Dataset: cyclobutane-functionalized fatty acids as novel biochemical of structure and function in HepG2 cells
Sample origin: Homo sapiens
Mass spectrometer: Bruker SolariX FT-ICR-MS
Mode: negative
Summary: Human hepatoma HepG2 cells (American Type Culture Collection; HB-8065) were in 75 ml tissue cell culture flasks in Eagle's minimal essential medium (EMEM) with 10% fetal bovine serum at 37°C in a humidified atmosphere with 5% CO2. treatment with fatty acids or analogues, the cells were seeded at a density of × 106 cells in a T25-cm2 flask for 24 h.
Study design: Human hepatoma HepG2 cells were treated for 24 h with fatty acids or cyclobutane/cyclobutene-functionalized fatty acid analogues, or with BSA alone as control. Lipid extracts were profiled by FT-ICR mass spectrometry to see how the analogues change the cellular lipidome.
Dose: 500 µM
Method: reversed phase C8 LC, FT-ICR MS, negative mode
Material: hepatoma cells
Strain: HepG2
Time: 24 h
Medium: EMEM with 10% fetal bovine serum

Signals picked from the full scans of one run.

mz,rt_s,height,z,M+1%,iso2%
975.785,1680,8.1e5,-,-,-
947.805,1680,2.0e5,-,-,-
947.736,1681,5.4e5,-,-,-
921.749,1682,2.7e6,1,61,23
324.617,1682,1.9e5,-,-,-
1023.788,1682,1.8e5,-,-,-
971.761,1684,1.1e6,1,75,-
945.747,1685,2.1e6,1,67,-
864.462,1687,7.0e5,1,58,-
961.777,1689,3.5e5,-,-,-
959.762,1689,2.2e5,1,55,-
935.763,1691,2.4e5,1,71,-
718.507,1692,2.6e5,-,-,-
962.780,1692,1.9e5,-,-,-
973.776,1693,3.0e6,1,69,-
999.790,1693,4.1e5,-,-,-
758.552,1693,2.0e5,-,-,-
964.751,1694,2.3e5,1,64,-
947.762,1695,6.5e6,1,64,21
315.945,1695,3.8e5,3,64,-
1000.793,1695,3.5e5,-,-,-
921.723,1696,2.0e5,1,58,-
1001.805,1698,2.7e5,-,-,-
976.795,1699,4.7e5,-,-,-
904.697,1700,1.8e5,-,-,-
887.746,1706,2.1e5,-,-,-
887.685,1707,5.3e5,-,-,-
295.924,1708,3.9e5,3,62,-
887.671,1708,2.2e5,1,63,-
887.709,1710,6.8e6,1,63,21
888.688,1710,3.5e5,1,31,-
892.491,1715,2.1e5,1,53,-
975.792,1716,1.4e6,1,62,26
1001.806,1716,4.9e5,1,73,-
949.778,1717,1.0e6,1,56,19
875.709,1718,3.2e5,1,75,-
901.723,1719,2.2e5,1,56,-
718.523,1720,4.0e5,-,-,-
1003.820,1722,2.4e5,1,69,-
1322.013,1723,2.1e5,-,-,-
963.793,1724,2.4e5,1,67,-
1269.988,1724,1.9e5,1,85,-
989.807,1725,1.9e5,1,71,-
1296.001,1726,4.0e5,1,84,-
1324.028,1726,2.5e5,-,-,-
1298.016,1729,4.9e5,1,85,-
1325.034,1731,2.5e5,1,85,-
920.521,1733,3.4e5,1,53,-
1300.030,1733,3.0e5,1,81,-
929.753,1736,3.9e5,1,65,28
903.739,1737,6.9e5,1,68,21
877.725,1739,4.6e5,1,75,31
1326.044,1746,1.9e5,1,84,-
948.550,1752,3.0e5,1,46,-
1225.965,1754,3.0e5,-,-,-
931.768,1754,3.1e5,1,75,29
1251.982,1754,1.9e5,1,79,-
905.754,1756,1.9e5,-,-,-
1226.969,1757,2.8e5,-,-,-
1200.955,1759,2.0e5,1,115,-
1199.952,1762,3.0e5,-,-,-
989.770,1763,2.0e5,-,-,-
1280.008,1765,2.2e5,1,84,-
1282.022,1767,2.7e5,-,-,-
1253.995,1768,6.7e5,-,-,-
976.580,1769,2.8e5,1,59,-
1254.999,1771,5.5e5,-,-,-
1227.982,1771,6.2e5,1,100,-
1231.000,1772,4.6e5,-,-,-
1283.027,1774,2.3e5,-,-,-
1257.013,1778,6.4e5,1,50,-
1211.952,1780,2.5e5,1,73,-
1256.009,1781,6.3e5,-,-,-
1232.005,1782,2.3e5,-,-,-
1229.996,1783,5.8e5,-,-,-
748.551,1787,1.9e5,-,-,-
777.528,1789,6.5e5,-,-,-
1004.610,1790,1.8e5,-,-,-
747.547,1794,3.6e5,-,-,-
804.557,1800,2.1e5,-,-,-
772.567,1841,2.2e5,-,-,-
776.525,1855,1.4e6,-,-,-
778.531,1934,2.0e5,-,-,-
793.514,1979,1.8e5,-,-,-
804.557,1988,1.9e5,1,42,-
751.514,1994,2.5e5,-,-,-
750.511,2050,4.3e5,-,-,-
803.543,2168,4.2e5,-,-,-
804.558,2243,1.9e5,-,-,-
804.558,2279,1.9e5,1,39,-
1421.880,2291,1.9e5,-,-,-
1396.870,2298,1.8e5,-,-,-
1395.866,2303,1.8e5,-,-,-
804.558,2362,1.8e5,-,-,-
844.508,2363,1.8e5,-,-,-
806.571,2404,1.8e5,-,-,-
1450.914,2438,2.3e5,-,-,-
1449.910,2442,2.2e5,-,-,-
1425.902,2445,1.8e5,-,-,-
1423.896,2449,3.6e5,-,-,-
671.067,2453,2.1e5,-,-,-
1425.901,2461,1.8e5,-,-,-
1424.899,2467,3.5e5,-,-,-
1397.883,2478,4.5e5,1,78,-
1399.889,2483,2.0e5,-,-,-
1371.872,2497,3.0e5,-,-,-
778.531,2499,1.8e5,-,-,-
844.508,2506,1.8e5,-,-,-
1372.875,2508,2.2e5,-,-,-
1451.926,2574,1.9e5,-,-,-
1371.871,2596,1.9e5,-,-,-
807.574,2629,1.8e5,-,-,-
1453.934,2651,2.1e5,-,-,-
1451.926,2656,3.1e5,1,100,-
857.651,2666,1.9e5,-,-,-
1425.911,2675,5.1e5,-,-,-
1024.759,2676,2.0e5,-,-,-
1427.917,2681,2.6e5,-,-,-
1453.935,2681,1.8e5,-,-,-
1426.914,2699,5.1e5,-,-,-
1401.905,2713,2.1e5,-,-,-
1400.902,2717,4.4e5,-,-,-
1399.898,2728,4.2e5,-,-,-
855.571,2810,1.9e5,-,-,-
855.571,2930,2.1e5,-,-,-
1453.943,2980,2.2e5,-,-,-
830.558,2980,1.9e5,-,-,-
1454.945,2989,2.3e5,-,-,-
1429.932,3054,1.8e5,-,-,-
1427.926,3061,3.8e5,1,106,-
1453.943,3061,1.9e5,-,-,-
1401.915,3065,2.1e5,1,105,56
844.509,3071,2.8e5,1,46,-
776.525,3071,1.4e6,1,51,-
870.523,3072,2.6e5,1,45,-
828.554,3074,1.8e6,1,52,13
751.514,3074,2.5e5,-,-,-
858.655,3075,2.1e5,-,-,-
778.530,3076,1.8e5,-,-,-
802.539,3077,1.3e6,1,50,10
896.537,3077,2.1e5,-,-,-
874.554,3077,2.1e5,-,-,-
807.574,3078,7.1e5,-,-,-
854.568,3079,8.0e5,1,52,-
858.599,3080,2.5e5,-,-,-
832.585,3081,6.4e5,-,-,-
857.652,3082,2.9e5,-,-,-
750.511,3084,5.8e5,-,-,-
805.559,3084,1.9e5,-,-,-
860.503,3085,2.8e5,-,-,-
792.519,3086,2.0e6,1,56,-
749.563,3086,2.8e5,1,55,-
747.548,3087,2.0e5,-,-,-
833.588,3088,3.9e5,-,-,-
806.571,3091,1.3e6,-,-,-
794.526,3091,3.2e5,-,-,-
804.557,3092,2.9e5,-,-,-
916.601,3093,2.9e5,1,68,-
808.577,3093,2.3e5,-,-,-
792.500,3093,1.8e5,-,-,-
981.098,3095,2.2e5,-,-,-
818.533,3096,2.4e5,-,-,-
827.082,3097,2.4e5,-,-,-
790.540,3101,3.2e5,-,-,-
791.507,3101,1.8e5,-,-,-
790.504,3105,3.5e5,-,-,-
671.067,3197,1.9e5,-,-,-
